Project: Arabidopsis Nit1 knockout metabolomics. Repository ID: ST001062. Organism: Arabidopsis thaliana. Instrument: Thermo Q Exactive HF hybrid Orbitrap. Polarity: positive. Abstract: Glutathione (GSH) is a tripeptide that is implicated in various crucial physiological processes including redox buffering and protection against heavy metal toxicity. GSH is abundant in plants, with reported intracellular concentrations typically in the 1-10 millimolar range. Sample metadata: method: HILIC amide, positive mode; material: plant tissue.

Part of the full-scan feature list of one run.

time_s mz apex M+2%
611 70.013 6.8e6 -
611 318.421 5.0e6 -
611 218.975 7.7e6 -
612 167.013 1.7e8 1
612 185.024 1.3e7 -
612 102.034 1.1e7 -
612 111.039 1.1e7 -
612 208.040 5.7e6 -
612 97.991 4.9e6 -
614 79.018 7.6e6 -
615 84.960 9.2e7 -
615 308.218 1.6e7 2
616 90.526 8.9e6 -
619 146.165 1.4e8 -
619 167.013 5.8e7 -
623 84.960 2.6e7 -
627 146.064 7.6e6 -
630 146.165 1.2e8 -
630 167.013 1.7e7 -
635 146.064 7.1e6 -
637 214.090 1.4e8 -
640 84.960 5.4e6 -
641 146.064 8.5e6 -
644 125.986 8.7e6 -
644 146.064 7.7e6 -
648 146.165 5.7e7 -
648 146.064 8.2e6 -
651 146.165 4.2e7 -
653 146.064 8.0e6 -
658 231.116 1.4e7 1
660 146.165 3.6e7 -
660 146.064 7.9e6 -
671 215.093 1.5e7 -
671 158.027 6.5e6 -
671 216.086 6.3e6 -
677 146.165 1.9e7 -
678 146.064 8.7e6 5
691 146.165 1.5e7 -
695 100.076 7.5e6 -
698 100.076 7.1e6 -
